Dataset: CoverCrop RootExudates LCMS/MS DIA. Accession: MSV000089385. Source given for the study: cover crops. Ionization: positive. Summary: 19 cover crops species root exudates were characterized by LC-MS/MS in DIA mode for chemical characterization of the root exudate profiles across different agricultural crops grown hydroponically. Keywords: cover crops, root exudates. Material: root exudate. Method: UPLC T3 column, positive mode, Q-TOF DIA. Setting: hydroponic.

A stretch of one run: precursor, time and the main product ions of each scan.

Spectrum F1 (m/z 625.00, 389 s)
major, 33-100%	234.1140	449.1683
moderate, 8-33%	84.9601	100.0397	112.1126	148.0396	149.0235	164.0708	182.1178	192.0661	207.0654	230.1185	265.1081	303.2043	329.1359	450.1730	493.1682	571.1786
minor, 0-8%	91.0543	173.0959	201.0470	205.0984	279.0933	304.2065	465.1397	521.3286	530.2665	565.3558

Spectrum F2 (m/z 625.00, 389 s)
major, 33-100%	164.0708	182.1178	234.1154	303.2043	329.1365	449.1687	455.2244	493.1689	571.1794
moderate, 8-33%	84.9597	91.0544	100.0395	112.1120	128.0632	148.0399	149.0238	192.0661	201.0468	207.0658	230.1186	265.1082	279.0930	450.1748	521.3292	530.2673	565.3549	569.1276	572.1829

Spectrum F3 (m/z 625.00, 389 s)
major, 33-100%	329.1364	455.2254	571.1793
moderate, 8-33%	84.9600	91.0547	100.0397	105.0343	112.1122	115.0546	128.0627	149.0240	155.0855	164.0707	182.1178	183.1178	192.0663	201.0470	207.0663	234.1258	265.1081	279.0944	303.2042	330.1406	449.1683	456.2277	493.1692	569.1271	572.1833

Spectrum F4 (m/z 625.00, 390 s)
major, 33-100%	329.1364	455.2251
moderate, 8-33%	91.0546	149.0237	164.0713	207.0661	330.1399	456.2294	571.1787
minor, 0-8%	105.0340	112.1125	115.0539	125.0962	128.0623	141.0704	152.0625	155.0861	171.1032	182.1176	227.1298	234.1241	265.1080	279.0943	303.2041	439.3568	471.1913	493.1699	569.1262

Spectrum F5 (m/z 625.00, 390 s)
major, 33-100%	329.1367	455.2254
moderate, 8-33%	105.0340	149.0239	330.1404	456.2289
minor, 0-8%	91.0547	112.1126	115.0546	125.0964	128.0624	141.0698	152.0624	153.0698	155.0859	171.1021	183.1174	207.0660	227.1285	265.1082	313.1053	415.2335	439.3579	457.2312	461.1426	471.1913	493.1697	571.1791

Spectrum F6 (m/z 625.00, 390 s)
major, 33-100%	329.1365	455.2254
moderate, 8-33%	91.0546	105.0339	149.0239	330.1398	456.2290
minor, 0-8%	112.1126	115.0547	125.0965	128.0620	141.0707	152.0626	153.0693	155.0859	171.1022	183.1174	207.0661	211.1117	227.1281	265.1084	313.1056	315.1211	415.2327	457.2307	461.1435	471.1917	477.2081

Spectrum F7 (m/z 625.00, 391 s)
major, 33-100%	329.1365	455.2254
moderate, 8-33%	91.0543	105.0340	128.0623	149.0235	207.0655	265.1077	313.1049	330.1404	442.3040	456.2292	461.1431
minor, 0-8%	112.1125	115.0545	125.0963	141.0700	152.0623	153.0692	155.0856	171.1021	183.1172	201.0476	289.1888	341.0670	415.2325	439.0999	471.1908

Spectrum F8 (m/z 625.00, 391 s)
major, 33-100%	329.1363	455.2253
moderate, 8-33%	91.0545	105.0339	115.0545	128.0619	149.0238	155.0854	207.0656	265.1074	289.1888	313.1050	330.1395	442.3040	456.2283	461.1424
minor, 0-8%	84.9603	112.1125	141.0703	152.0624	153.0696	183.1173	201.0468	211.1119	319.2365	341.0664	439.0995	443.3072

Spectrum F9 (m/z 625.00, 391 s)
major, 33-100%	329.1366	442.3047
moderate, 8-33%	91.0546	105.0338	128.0618	149.0239	207.0656	265.1073	289.1887	313.1052	330.1399	443.3077	455.2256	461.1422
minor, 0-8%	84.9606	112.1125	115.0546	141.0698	155.0861	173.0606	183.1169	201.0464	279.0939	319.2347	341.0659	439.1007	456.2291	541.1700

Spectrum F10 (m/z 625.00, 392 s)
major, 33-100%	313.1053	329.1365	442.3044
moderate, 8-33%	91.0543	105.0340	128.0628	149.0239	173.0594	207.0661	229.0480	265.1081	289.1889	330.1400	443.3076	453.3364	455.2255	461.1421	541.1691
minor, 0-8%	84.9599	112.1120	115.0553	155.0853	279.0946	314.1084	319.2358	373.2190	453.1169	511.2545

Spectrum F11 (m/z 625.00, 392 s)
major, 33-100%	149.0235	207.0658	313.1050	329.1363	442.3039	461.1420
moderate, 8-33%	84.9600	91.0545	105.0339	112.1126	128.0627	173.0603	201.0467	229.0474	265.1076	279.0951	289.1886	314.1096	330.1392	373.2191	443.3080	453.1159	453.3363	455.2264	471.3467	511.2521	541.1685	571.1793

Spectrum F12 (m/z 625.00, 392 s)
major, 33-100%	105.0341	149.0237	207.0657	229.0479	265.1079	313.1054	329.1360	442.3042	453.1162	453.3363	461.1420
moderate, 8-33%	84.9601	91.0545	112.1124	173.0606	201.0472	279.0941	280.2066	330.1395	373.2197	435.3261	443.3077	449.1680	454.3399	462.1458	471.3465	541.1685	571.1794

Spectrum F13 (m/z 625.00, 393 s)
major, 33-100%	149.0236	207.0658	229.0478	265.1078	313.1060	329.1367	453.1162	453.3366	461.1427
moderate, 8-33%	84.9604	91.0544	105.0341	112.1124	201.0468	236.1637	279.0948	280.2068	373.2198	435.3265	442.3045	449.1694	454.1205	454.3406	462.1457	471.3469	541.1692	571.1791	609.3828

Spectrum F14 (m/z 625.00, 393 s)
major, 33-100%	149.0235	207.0655	229.0476	265.1075	453.1161	461.1422
moderate, 8-33%	84.9600	112.1117	184.0739	201.0471	236.1641	279.0947	280.2061	313.1053	329.1365	373.2189	453.3357	454.1191	462.1455	471.3459	541.1696	571.1781
minor, 0-8%	91.0545	105.0343	114.0919	266.1107	442.3036	565.3562

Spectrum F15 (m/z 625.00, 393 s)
major, 33-100%	149.0236	207.0656	265.1077	453.1160	461.1421
moderate, 8-33%	84.9597	112.1126	153.0557	184.0737	229.0476	236.1636	266.1113	280.2053	373.2187	453.3353	462.1457	541.1678
minor, 0-8%	91.0544	133.0885	189.0551	201.0477	208.0686	279.0937	313.1055	454.1199	565.3557	571.1782	609.3807

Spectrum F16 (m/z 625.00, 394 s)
major, 33-100%	149.0238	207.0657	265.1078	373.2196	461.1422
moderate, 8-33%	84.9599	112.1121	153.0556	184.0735	229.0477	236.1646	317.2207	453.1167	462.1460
minor, 0-8%	114.0923	151.0399	189.0557	196.1331	201.0477	208.0699	266.1101	279.0934	280.2064	374.2231	403.2252	541.1693	565.3569	609.3814

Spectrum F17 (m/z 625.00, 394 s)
major, 33-100%	149.0238	207.0653	265.1075	373.2198	461.1421
moderate, 8-33%	84.9599	112.1118	114.0550	153.0556	196.1333	201.0472	229.0475	266.1109	279.0936	317.2201	374.2229	453.1157	462.1458	541.1687	565.3560	569.1262
minor, 0-8%	91.0546	114.0913	184.0740	189.0548	236.1641	318.2311	609.3811

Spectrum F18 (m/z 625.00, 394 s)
major, 33-100%	149.0237	207.0656	265.1075	373.2196	461.1423
moderate, 8-33%	84.9597	112.1128	114.0552	114.0919	153.0559	196.1330	201.0472	229.0479	279.0942	317.2202	374.2230	403.2198	453.1161	462.1461	541.1693	565.3555	569.1270
minor, 0-8%	189.0549	266.1111	266.1918	369.1667	387.1813	609.3822

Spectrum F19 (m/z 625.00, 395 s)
major, 33-100%	149.0238	207.0658	265.1077	373.2202	461.1422
moderate, 8-33%	84.9596	112.1124	114.0553	114.0916	196.1331	201.0479	229.0480	266.1113	279.0948	317.2206	369.1672	374.2234	416.3154	453.1163	462.1462	541.1688	565.3562	569.1276
minor, 0-8%	153.0555	172.1711	189.0542	266.1915	609.3803

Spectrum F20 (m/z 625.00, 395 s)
major, 33-100%	149.0236	207.0658	265.1080	373.2198	461.1428
moderate, 8-33%	84.9601	112.1122	114.0555	114.0919	172.1702	196.1339	201.0465	229.0478	279.0940	317.2207	374.2238	416.3159	417.3195	453.1166	462.1463	565.3572	569.1271
minor, 0-8%	259.1444	266.1115	369.1669	403.2145	609.3804	620.4243

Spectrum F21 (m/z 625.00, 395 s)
major, 33-100%	149.0236	207.0657	265.1078	373.2198	416.3157	461.1422
moderate, 8-33%	84.9600	112.1124	114.0916	172.1699	201.0471	229.0474	259.1436	279.0942	317.2199	374.2232	417.3189	453.1158	462.1462	569.1271	620.4246
minor, 0-8%	146.0606	189.0553	266.1115	282.2225	348.2152	440.2186	565.3561

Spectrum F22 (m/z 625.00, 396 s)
major, 33-100%	149.0237	207.0659	265.1077	373.2199	416.3166	461.1424
moderate, 8-33%	112.1127	114.0921	172.1702	229.0482	259.1447	282.2226	374.2234	417.3203	440.2191	453.1163	462.1462	620.4244
minor, 0-8%	84.9600	146.0606	189.0561	201.0474	266.1110	279.0934	348.2152	569.1275	615.2831	621.4282

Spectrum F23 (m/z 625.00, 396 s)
major, 33-100%	207.0657	265.1076	373.2200	416.3163	461.1422
moderate, 8-33%	112.1124	114.0919	146.0611	149.0237	229.0478	259.1445	282.2229	374.2234	417.3193	440.2192	453.1167	462.1461	620.4244
minor, 0-8%	84.9601	100.1128	172.1694	189.0552	201.0464	266.1113	279.0943	348.2155	615.2834	621.4299

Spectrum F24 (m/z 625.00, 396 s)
major, 33-100%	207.0654	265.1074	373.2194	416.3158	461.1418
moderate, 8-33%	84.9602	112.1124	114.0914	149.0235	259.1444	266.1110	282.2226	374.2234	417.3188	440.2179	441.2426	453.1159	462.1454	620.4238
minor, 0-8%	146.0608	189.0550	201.0471	229.0474	279.0942	321.1350	348.2145	447.2910	565.3564

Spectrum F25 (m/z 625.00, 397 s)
major, 33-100%	207.0657	265.1075	373.2195	416.3159	461.1421
moderate, 8-33%	84.9601	112.1123	114.0918	149.0234	201.0463	229.0476	252.1761	259.1449	266.1108	279.0934	282.2224	374.2232	417.3185	441.2430	453.1153	462.1447	620.4251
minor, 0-8%	91.0546	189.0553	200.2016	236.1450	440.2179	447.2920

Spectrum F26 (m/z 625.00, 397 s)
major, 33-100%	207.0658	265.1078	373.2197	461.1419
moderate, 8-33%	84.9598	112.1123	114.0916	149.0237	201.0474	229.0480	236.1441	252.1761	279.0943	282.2223	374.2218	416.3160	441.2455	447.2926	453.1155	462.1462	620.4257
minor, 0-8%	91.0546	189.0555	259.1443	266.1119	417.3182	461.2649	565.3583

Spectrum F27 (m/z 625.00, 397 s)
major, 33-100%	207.0656	265.1079	373.2195	461.1419
moderate, 8-33%	84.9601	112.1123	114.0919	149.0234	201.0473	229.0473	236.1447	252.1752	279.0938	374.2222	416.3159	447.2922	453.1155	462.1456	620.4241
minor, 0-8%	91.0543	100.1125	222.1486	266.1111	282.2215	425.1584	461.2684	491.2634	565.3563

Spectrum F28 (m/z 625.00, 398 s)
major, 33-100%	149.0237	207.0658	265.1074	373.2195	461.1417
moderate, 8-33%	84.9599	91.0547	112.1124	114.0917	133.0867	201.0467	222.1487	229.0478	236.1447	266.1906	279.0945	374.1855	374.2242	425.1584	447.2933	453.1156	461.2691	462.1458	565.3570	620.4246	621.4270
minor, 0-8%	288.1939	303.2052

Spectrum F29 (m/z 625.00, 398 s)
major, 33-100%	149.0235	207.0656	265.1072	373.2195	461.1421	620.4247
moderate, 8-33%	84.9598	91.0548	100.1129	112.1126	114.0917	201.0470	222.1488	229.0481	236.1439	266.1912	279.0941	288.1951	329.1369	374.1855	374.2236	425.1602	447.2927	453.1158	461.2692	462.1457	565.3572	621.4282

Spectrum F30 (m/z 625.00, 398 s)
major, 33-100%	149.0237	207.0657	265.1076	373.2192	447.2916	461.1417	620.4238
moderate, 8-33%	84.9595	91.0549	112.1126	114.0919	128.0629	159.0805	201.0471	229.0487	266.1902	279.0932	288.1945	313.1805	329.1362	374.1893	374.2234	424.1759	461.2681	462.1450	507.3404	565.3550	621.4259

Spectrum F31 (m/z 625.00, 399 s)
major, 33-100%	149.0233	207.0657	265.1080	329.1365	373.2190	447.2929	461.1425	507.3407	620.4236
moderate, 8-33%	84.9601	91.0544	105.0338	112.1123	114.0919	115.0548	122.0608	128.0634	157.1014	159.0806	201.0469	279.0937	303.1683	313.1817	374.1872	424.1759	461.2703	462.1459	621.4294

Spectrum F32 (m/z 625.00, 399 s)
major, 33-100%	149.0239	159.0806	207.0656	265.1077	303.1687	329.1369	373.2196	447.2929	461.1420	507.3397	620.4243
moderate, 8-33%	84.9600	91.0544	105.0337	112.1121	114.0923	115.0549	122.0607	128.0621	157.1011	163.0575	177.0731	201.0476	266.1965	279.0937	313.1802	424.1763	462.1458

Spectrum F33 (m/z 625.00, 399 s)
major, 33-100%	303.1684	447.2921	461.1416
moderate, 8-33%	105.0342	112.1128	115.0550	128.0623	141.0698	142.0774	147.0266	148.0344	149.0238	157.1010	159.0807	161.0426	162.0496	163.0576	172.1244	177.0730	207.0657	265.1075	279.0947	304.1715	313.1812	329.1366	373.2190	507.3398	618.3849

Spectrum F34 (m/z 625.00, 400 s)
major, 33-100%	303.1682
moderate, 8-33%	115.0550	141.0700	142.0776	147.0273	148.0340	149.0250	157.1013	161.0425	162.0498	163.0577	172.1251	175.0585	176.0652	177.0737	207.0659	245.0982	265.1078	304.1721	329.1367	447.2922	461.1429	507.3397	618.3842
minor, 0-8%	112.1123	128.0627	279.0947	373.2189

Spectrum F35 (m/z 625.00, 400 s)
major, 33-100%	303.1682
moderate, 8-33%	147.0268	148.0339	157.1013	161.0425	162.0496	163.0575	172.1246	177.0732	304.1718	447.2922	461.1416
minor, 0-8%	84.9598	112.1124	115.0540	128.0624	141.0702	142.0777	149.0243	175.0580	176.0651	207.0659	245.0976	265.1083	279.0935	329.1372	507.3397	618.3851

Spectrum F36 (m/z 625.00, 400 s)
major, 33-100%	303.1684
moderate, 8-33%	147.0270	148.0343	157.1013	161.0427	162.0497	163.0574	172.1248	177.0737	304.1717	447.2924
minor, 0-8%	84.9602	112.1126	115.0545	128.0626	141.0702	142.0777	149.0251	175.0579	176.0654	207.0660	223.1155	245.0983	265.1075	369.1689	448.2959	461.1424	618.3849

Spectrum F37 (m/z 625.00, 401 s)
major, 33-100%	303.1681	447.2928
moderate, 8-33%	147.0266	148.0342	157.1013	161.0424	162.0497	163.0574	172.1247	177.0733	304.1718
minor, 0-8%	84.9601	112.1124	115.0547	128.0628	141.0701	142.0779	149.0243	175.0577	176.0657	201.0467	207.0654	245.0983	279.0937	375.3010	448.2964	461.1419	618.3840

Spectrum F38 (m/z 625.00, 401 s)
major, 33-100%	303.1683	447.2930
moderate, 8-33%	115.0545	141.0700	142.0776	147.0266	148.0345	157.1012	161.0424	162.0495	163.0576	172.1247	176.0657	177.0734	304.1720	375.3002	448.2965
minor, 0-8%	84.9601	112.1125	128.0627	149.0244	175.0580	201.0471	207.0647	223.1160	245.0981	279.0934	618.3859

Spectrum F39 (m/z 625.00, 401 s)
major, 33-100%	303.1682	447.2932
moderate, 8-33%	84.9599	112.1130	115.0545	128.0625	141.0704	142.0777	147.0265	148.0343	157.1012	161.0424	162.0498	163.0576	172.1246	175.0580	176.0654	177.0737	201.0472	245.0977	279.0945	304.1728	375.3001	448.2963
minor, 0-8%	119.0861	149.0242	207.0657	345.2219

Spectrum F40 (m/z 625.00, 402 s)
major, 33-100%	447.2933
moderate, 8-33%	112.1126	115.0541	141.0704	142.0777	147.0267	148.0344	157.1010	161.0424	162.0494	163.0575	172.1247	176.0652	177.0730	245.0986	279.0938	303.1680	375.3007	448.2969
minor, 0-8%	84.9597	91.0548	119.0861	128.0626	175.0582	201.0472	207.0660	313.1886	461.2705

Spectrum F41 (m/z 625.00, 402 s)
major, 33-100%	447.2929
moderate, 8-33%	147.0269	148.0344	157.1010	161.0426	162.0496	163.0574	172.1244	177.0737	303.1677	375.2995	441.2463	448.2961
minor, 0-8%	84.9603	112.1123	115.0541	128.0619	141.0700	142.0781	175.0580	176.0659	201.0474	207.0652	279.0939	282.2213	313.1897	407.1117	431.2049

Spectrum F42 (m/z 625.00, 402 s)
major, 33-100%	447.2936
moderate, 8-33%	157.1011	163.0575	177.0738	407.1116	441.2477	448.2970
minor, 0-8%	84.9600	91.0544	112.1122	115.0545	128.0630	141.0703	142.0769	147.0269	148.0345	149.0233	161.0422	162.0501	172.1249	176.0657	201.0471	207.0656	279.0946	313.1898	375.3015	431.2044	461.2722

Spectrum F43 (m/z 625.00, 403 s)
major, 33-100%	407.1112	447.2927
moderate, 8-33%	441.2469	448.2964
minor, 0-8%	84.9598	91.0546	112.1126	115.0548	148.0348	149.0236	157.1005	162.0489	163.0579	177.0732	187.0758	201.0469	207.0660	242.9550	279.0937	313.1896	319.0160	325.0331	401.0948	407.2880	408.1157	423.0860	431.2053	502.2065

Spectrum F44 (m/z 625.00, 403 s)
major, 33-100%	407.1114	447.2932
moderate, 8-33%	325.0327	401.0945	448.2966
minor, 0-8%	84.9600	91.0549	112.1123	114.0915	115.0557	149.0241	198.9655	201.0466	207.0664	220.9736	236.9386	242.9549	265.1078	279.0949	319.0171	407.2908	408.1150	423.0854	441.2459	449.2969	494.2724	502.2043	569.2574

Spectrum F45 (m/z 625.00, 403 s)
major, 33-100%	407.1113	447.2926
moderate, 8-33%	325.0331	401.0947	448.2959
minor, 0-8%	84.9600	91.0542	112.1127	114.0917	149.0243	198.9654	201.0466	207.0657	220.9721	236.9385	242.9552	265.1084	279.0940	319.0173	407.2904	408.1141	409.1115	423.0851	441.2483	449.2986	502.2048	520.3738	569.2579

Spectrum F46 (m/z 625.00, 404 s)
major, 33-100%	407.1108	447.2926
moderate, 8-33%	325.0328	401.0945	448.2964
minor, 0-8%	84.9600	91.0546	112.1126	114.0918	149.0240	198.9660	201.0469	207.0661	220.9731	236.9392	242.9553	265.1055	279.0937	319.0160	408.1142	409.1107	423.0860	449.2982	494.2721	502.2049	520.3727	569.2565	609.3837

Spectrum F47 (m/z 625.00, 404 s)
major, 33-100%	407.1113	447.2928
moderate, 8-33%	448.2960
minor, 0-8%	84.9598	91.0547	112.1123	114.0919	149.0238	201.0476	207.0658	210.1496	220.9727	242.9552	265.1072	279.0944	287.1740	319.0157	325.0330	331.2359	401.0936	408.1146	423.0852	441.1787	449.2981	494.2733	520.3715	569.2585	609.3812

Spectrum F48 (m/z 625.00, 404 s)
major, 33-100%	447.2927
moderate, 8-33%	287.1733	331.2353	407.1109	448.2962
minor, 0-8%	84.9603	91.0544	112.1124	114.0918	128.0682	133.0870	147.0552	149.0236	201.0469	207.0660	210.1491	242.9557	265.1078	279.0941	288.1767	319.0180	325.0328	401.0941	408.1139	425.2238	441.1773	449.2979	520.3721

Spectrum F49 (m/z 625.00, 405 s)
major, 33-100%	287.1732	447.2930
moderate, 8-33%	210.1490	288.1767	331.2357	407.1112	441.1771	448.2962
minor, 0-8%	84.9602	91.0546	101.0349	112.1122	128.0687	146.0609	147.0558	149.0240	182.1539	183.1132	201.0468	207.0665	265.1075	266.1916	279.0939	332.2394	425.2231	442.1819	449.2978	525.1973

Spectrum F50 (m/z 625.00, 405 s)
major, 33-100%	287.1734	447.2930
moderate, 8-33%	288.1765	331.2363	448.2968
minor, 0-8%	84.9603	101.0353	112.1122	128.0687	146.0603	147.0564	149.0238	182.1547	183.1133	201.0476	205.0962	207.0669	210.1491	265.1912	279.0943	287.3451	321.1348	332.2399	407.1119	414.1664	441.1781	449.2981	525.1959

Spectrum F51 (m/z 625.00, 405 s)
major, 33-100%	287.1733	447.2929
moderate, 8-33%	288.1767	331.2358	448.2963
minor, 0-8%	84.9601	101.0350	112.1126	128.0688	147.0566	183.1134	205.0956	210.1490	265.1904	279.0939	287.3450	289.1844	321.1337	332.2389	414.1672	441.1787	525.1965
